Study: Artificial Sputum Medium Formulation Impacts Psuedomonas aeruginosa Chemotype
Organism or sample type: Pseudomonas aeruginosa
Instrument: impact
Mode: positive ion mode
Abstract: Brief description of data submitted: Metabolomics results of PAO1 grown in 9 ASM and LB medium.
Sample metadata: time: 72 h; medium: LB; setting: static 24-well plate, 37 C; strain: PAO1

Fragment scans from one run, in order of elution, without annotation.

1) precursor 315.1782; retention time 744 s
315.1784(1.000) 232.0624(0.196) 157.0903(0.110) 174.0540(0.078) 155.0680(0.074) 137.0490(0.063) 302.0065(0.059) 255.1635(0.055) 268.2552(0.054) 101.0791(0.053) 175.0214(0.053) 149.0672(0.052) 120.0975(0.049) 167.0661(0.049)

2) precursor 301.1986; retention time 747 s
301.1990(1.000) 255.1567(0.089) 157.0837(0.059) 196.1023(0.047) 159.1169(0.045) 88.0757(0.043) 241.2334(0.042) 175.0608(0.041) 177.0135(0.041) 282.2783(0.040) 244.1816(0.037) 240.2321(0.035) 243.1615(0.035)

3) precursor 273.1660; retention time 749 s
273.1665(1.000) 232.0600(0.551) 144.9927(0.146) 233.0626(0.095) 202.0523(0.074) 134.0606(0.063) 145.9940(0.061) 130.9797(0.059) 250.0710(0.055) 172.0114(0.054) 215.1270(0.050)

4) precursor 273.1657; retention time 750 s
273.1653(1.000) 232.0605(0.533) 233.0644(0.132) 217.0984(0.050) 185.0808(0.048) 186.0567(0.045) 176.0633(0.043) 149.1436(0.041) 234.0635(0.041) 193.0422(0.039) 212.2340(0.038) 175.0661(0.035)

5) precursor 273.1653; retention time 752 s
273.1670(1.000) 232.0596(0.732) 144.9925(0.117) 233.0652(0.064) 225.1227(0.056) 231.0502(0.056) 212.0731(0.055) 135.0042(0.054) 159.0644(0.051) 234.0534(0.051) 211.0335(0.050) 250.0752(0.049) 189.0427(0.047) 131.0081(0.044)

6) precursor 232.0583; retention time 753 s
232.0592(1.000) 144.9917(0.178) 100.0769(0.164) 149.0714(0.078) 128.1026(0.077) 219.0524(0.062) 172.1133(0.050) 98.0696(0.049) 136.0869(0.049) 175.0648(0.047) 87.0423(0.045) 173.9940(0.045) 147.0752(0.039)

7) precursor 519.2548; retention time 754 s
519.2543(1.000) 254.0403(0.093) 232.0573(0.092) 485.0917(0.040) 463.1961(0.017) 517.2477(0.015) 517.3599(0.014) 517.4518(0.013) 179.0746(0.012) 197.0762(0.010) 255.0441(0.010) 262.1538(0.010) 378.2959(0.010) 253.9300(0.009)

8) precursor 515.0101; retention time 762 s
186.9957(1.000) 104.9924(0.516) 268.9996(0.445) 187.9997(0.047)

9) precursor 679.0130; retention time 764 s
268.9977(1.000) 186.9949(0.505) 104.9915(0.106) 433.0038(0.095) 270.0023(0.069) 351.0025(0.050) 187.9988(0.044)

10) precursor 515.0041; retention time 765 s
186.9938(1.000) 104.9914(0.523) 268.9962(0.484)

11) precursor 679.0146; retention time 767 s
268.9980(1.000) 186.9950(0.430) 433.0034(0.135) 104.9918(0.111) 270.0016(0.068) 351.0021(0.047)

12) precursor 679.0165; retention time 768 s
268.9992(1.000) 186.9955(0.434) 433.0067(0.108) 104.9917(0.105) 270.0027(0.065) 351.0034(0.064)

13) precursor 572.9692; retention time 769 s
186.9960(1.000) 269.0000(0.717) 104.9927(0.459) 244.9560(0.453) 164.0308(0.189) 246.9505(0.166) 162.0511(0.149) 228.9849(0.080) 80.9496(0.059) 82.9452(0.053)
